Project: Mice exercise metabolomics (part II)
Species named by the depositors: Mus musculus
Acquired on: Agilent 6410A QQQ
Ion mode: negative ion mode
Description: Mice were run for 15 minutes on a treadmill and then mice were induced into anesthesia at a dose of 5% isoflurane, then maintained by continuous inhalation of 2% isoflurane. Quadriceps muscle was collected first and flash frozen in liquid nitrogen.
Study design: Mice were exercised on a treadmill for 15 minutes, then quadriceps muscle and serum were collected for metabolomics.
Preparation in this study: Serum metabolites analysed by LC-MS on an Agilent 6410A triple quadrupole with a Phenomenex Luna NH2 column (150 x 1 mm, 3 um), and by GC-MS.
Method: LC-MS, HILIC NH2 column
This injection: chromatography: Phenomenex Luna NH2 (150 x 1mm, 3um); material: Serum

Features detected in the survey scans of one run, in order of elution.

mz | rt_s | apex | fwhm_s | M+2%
201.077 | 144 | 2.2e3 | 14 | -
139.077 | 144 | 2.2e3 | 13 | -
169.088 | 144 | 2.0e3 | 16 | -
355.177 | 144 | 1.8e3 | 12 | -
303.167 | 144 | 1.7e3 | 9 | -
167.071 | 144 | 1.6e3 | 19 | -
325.178 | 144 | 1.5e3 | 14 | -
199.097 | 144 | 1.5e3 | 16 | -
471.257 | 144 | 1.5e3 | 11 | -
113.024 | 144 | 1.4e3 | 17 | -
998.014 | 144 | 1.4e3 | 24 | -
201.110 | 144 | 1.4e3 | 12 | -
383.196 | 144 | 1.1e3 | 11 | -
159.066 | 144 | 1.0e3 | 18 | -
85.031 | 144 | 1.0e3 | 24 | -
435.231 | 145 | 3.8e3 | 10 | -
357.189 | 145 | 3.4e3 | 15 | -
359.182 | 145 | 3.3e3 | 17 | -
225.112 | 145 | 3.3e3 | 12 | -
271.121 | 145 | 3.2e3 | 17 | -
329.163 | 145 | 3.1e3 | 15 | -
393.211 | 145 | 2.9e3 | 11 | -
301.159 | 145 | 2.9e3 | 12 | -
99.046 | 145 | 2.7e3 | 11 | -
363.185 | 145 | 2.6e3 | 16 | -
243.125 | 145 | 2.4e3 | 17 | -
361.191 | 145 | 2.4e3 | 12 | -
459.249 | 145 | 2.3e3 | 16 | -
467.252 | 145 | 2.1e3 | 12 | -
727.994 | 145 | 2.0e3 | 20 | -
211.095 | 145 | 2.0e3 | 9 | -
287.148 | 145 | 1.9e3 | 11 | -
549.300 | 145 | 1.8e3 | 16 | -
335.170 | 145 | 1.7e3 | 10 | -
115.041 | 145 | 1.5e3 | 21 | -
267.123 | 145 | 1.5e3 | 16 | -
515.281 | 145 | 1.5e3 | 9 | -
261.135 | 145 | 1.4e3 | 8 | -
501.265 | 145 | 1.4e3 | 8 | -
187.095 | 145 | 1.3e3 | 8 | -
73.030 | 145 | 1.3e3 | 9 | -
1033.988 | 145 | 1.3e3 | 68 | -
441.239 | 145 | 1.2e3 | 16 | -
462.272 | 145 | 1.1e3 | 8 | -
101.024 | 145 | 1.1e3 | 16 | -
87.044 | 145 | 1.1e3 | 14 | -
513.282 | 145 | 1.1e3 | 14 | -
87.009 | 146 | 3.4e3 | 12 | -
477.249 | 146 | 3.3e3 | 15 | -
461.257 | 146 | 3.3e3 | 8 | -
463.240 | 146 | 2.9e3 | 14 | -
387.201 | 146 | 2.8e3 | 12 | -
315.155 | 146 | 2.7e3 | 10 | -
475.257 | 146 | 2.7e3 | 13 | -
243.122 | 146 | 2.6e3 | 9 | -
273.132 | 146 | 2.5e3 | 10 | -
127.041 | 146 | 2.5e3 | 16 | -
521.272 | 146 | 2.4e3 | 11 | -
349.178 | 146 | 2.4e3 | 14 | -
495.257 | 146 | 2.0e3 | 8 | -
371.195 | 146 | 1.8e3 | 6 | -
547.302 | 146 | 1.8e3 | 14 | -
97.066 | 146 | 1.8e3 | 11 | -
153.092 | 146 | 1.7e3 | 13 | -
565.308 | 146 | 1.7e3 | 15 | -
563.302 | 146 | 1.7e3 | 8 | -
341.176 | 146 | 1.6e3 | 21 | -
399.214 | 146 | 1.6e3 | 10 | -
297.143 | 146 | 1.6e3 | 6 | -
483.248 | 146 | 1.6e3 | 13 | -
531.299 | 146 | 1.5e3 | 16 | -
806.990 | 146 | 1.5e3 | 85 | -
151.071 | 146 | 1.4e3 | 8 | -
383.209 | 146 | 1.4e3 | 12 | -
411.208 | 146 | 1.4e3 | 7 | -
339.179 | 146 | 1.4e3 | 12 | -
293.171 | 146 | 1.3e3 | 15 | -
591.326 | 146 | 1.3e3 | 6 | -
217.105 | 146 | 1.3e3 | 10 | -
122.043 | 146 | 1.2e3 | 21 | -
559.302 | 146 | 1.2e3 | 11 | -
111.045 | 146 | 1.2e3 | 9 | -
146.028 | 146 | 1.2e3 | 9 | -
439.238 | 146 | 1.2e3 | 5 | -
367.187 | 146 | 1.2e3 | 12 | -
125.054 | 146 | 1.2e3 | 12 | -
153.054 | 146 | 1.2e3 | 12 | -
587.320 | 146 | 1.1e3 | 9 | -
422.214 | 146 | 1.1e3 | 11 | -
589.323 | 146 | 1.0e3 | 17 | -
419.217 | 147 | 3.8e3 | 14 | -
417.217 | 147 | 3.5e3 | 8 | -
403.204 | 147 | 3.3e3 | 9 | -
505.267 | 147 | 3.3e3 | 14 | -
379.200 | 147 | 3.2e3 | 12 | -
507.274 | 147 | 3.0e3 | 12 | -
489.264 | 147 | 2.9e3 | 14 | -
487.376 | 147 | 2.7e3 | 7 | -
273.136 | 147 | 2.5e3 | 15 | -
509.271 | 147 | 2.4e3 | 13 | -
479.253 | 147 | 2.3e3 | 10 | -
503.267 | 147 | 2.2e3 | 10 | -
275.143 | 147 | 2.1e3 | 8 | -
423.219 | 147 | 2.1e3 | 9 | -
551.300 | 147 | 2.0e3 | 13 | -
171.101 | 147 | 2.0e3 | 8 | -
305.163 | 147 | 1.9e3 | 16 | -
395.205 | 147 | 1.9e3 | 5 | -
519.281 | 147 | 1.9e3 | 15 | -
533.292 | 147 | 1.8e3 | 16 | -
537.278 | 147 | 1.8e3 | 9 | -
291.147 | 147 | 1.8e3 | 7 | -
525.288 | 147 | 1.7e3 | 10 | -
469.243 | 147 | 1.7e3 | 15 | -
195.099 | 147 | 1.6e3 | 12 | -
457.248 | 147 | 1.6e3 | 13 | -
1031.978 | 147 | 1.6e3 | 29 | -
385.202 | 147 | 1.5e3 | 17 | -
561.300 | 147 | 1.5e3 | 6 | -
277.131 | 147 | 1.5e3 | 10 | -
284.267 | 147 | 1.4e3 | 18 | -
145.051 | 147 | 1.3e3 | 17 | -
235.180 | 147 | 1.3e3 | 7 | -
621.348 | 147 | 1.3e3 | 10 | -
593.329 | 147 | 1.2e3 | 8 | -
623.346 | 147 | 1.1e3 | 12 | -
173.044 | 147 | 1.0e3 | 8 | -
619.335 | 147 | 1.0e3 | 9 | -
465.242 | 148 | 3.6e3 | 7 | -
523.282 | 148 | 2.5e3 | 9 | -
365.186 | 148 | 1.6e3 | 9 | -
511.283 | 148 | 1.5e3 | 4 | -
485.254 | 148 | 1.5e3 | 13 | -
597.321 | 148 | 1.4e3 | 10 | -
527.286 | 148 | 1.4e3 | 7 | -
353.180 | 148 | 1.3e3 | 10 | -
605.333 | 148 | 1.3e3 | 8 | -
127.074 | 148 | 1.3e3 | 17 | -
351.197 | 148 | 1.3e3 | 7 | -
607.340 | 148 | 1.3e3 | 11 | -
575.314 | 148 | 1.2e3 | 9 | -
577.316 | 148 | 1.2e3 | 6 | -
611.540 | 148 | 1.2e3 | 15 | -
799.647 | 149 | 3.7e3 | 6 | -
808.661 | 149 | 3.4e3 | 3 | -
557.325 | 149 | 2.0e3 | 9 | -
453.233 | 149 | 2.0e3 | 13 | -
539.280 | 149 | 1.9e3 | 9 | -
553.309 | 149 | 1.7e3 | 11 | -
876.574 | 149 | 1.6e3 | 5 | -
615.330 | 149 | 1.3e3 | 10 | -
595.310 | 149 | 1.1e3 | 11 | -
878.591 | 150 | 3.3e3 | 5 | 70
480.307 | 150 | 3.2e3 | 4 | -
281.248 | 150 | 3.0e3 | 22 | -
552.322 | 150 | 2.8e3 | 4 | -
540.328 | 150 | 2.2e3 | 5 | -
854.584 | 150 | 1.9e3 | 5 | -
590.313 | 150 | 1.1e3 | 9 | -
715.562 | 150 | 1.1e3 | 4 | -
241.100 | 151 | 1.9e3 | 5 | -
253.215 | 151 | 1.4e3 | 22 | -
186.974 | 153 | 1.1e3 | 6 | -
808.500 | 154 | 3.8e3 | 6 | -
284.270 | 154 | 1.5e3 | 19 | -
872.540 | 154 | 1.3e3 | 33 | -
800.557 | 155 | 2.5e3 | 8 | -
806.556 | 156 | 3.4e3 | 5 | -
732.499 | 156 | 2.6e3 | 6 | -
758.511 | 156 | 2.6e3 | 6 | -
688.495 | 157 | 2.3e3 | 9 | -
672.496 | 157 | 1.1e3 | 8 | -
712.505 | 158 | 1.7e3 | 8 | -
690.505 | 158 | 1.6e3 | 11 | -
174.957 | 158 | 1.2e3 | 18 | -
674.516 | 158 | 1.0e3 | 10 | -
264.165 | 159 | 1.2e3 | 7 | -
116.966 | 162 | 2.8e3 | 23 | -
194.943 | 162 | 2.5e3 | 29 | -
136.939 | 162 | 2.3e3 | 61 | -
156.955 | 162 | 1.3e3 | 24 | -
409.215 | 163 | 1.3e3 | 8 | -
112.055 | 164 | 3.1e3 | 21 | -
173.961 | 164 | 1.8e3 | 29 | -
121.037 | 164 | 1.4e3 | 11 | -
173.083 | 164 | 1.4e3 | 15 | -
247.065 | 165 | 1.9e3 | 14 | -
186.977 | 165 | 1.7e3 | 20 | -
359.178 | 165 | 1.5e3 | 12 | -
445.221 | 165 | 1.4e3 | 6 | -
477.255 | 165 | 1.2e3 | 13 | -
176.985 | 166 | 2.1e3 | 56 | -
194.076 | 166 | 1.3e3 | 37 | -
415.231 | 166 | 1.2e3 | 14 | -
507.283 | 166 | 1.2e3 | 18 | -
556.329 | 166 | 1.0e3 | 10 | -
389.201 | 167 | 1.8e3 | 12 | -
421.212 | 167 | 1.6e3 | 17 | -
269.244 | 167 | 1.5e3 | 12 | -
357.197 | 167 | 1.4e3 | 9 | -
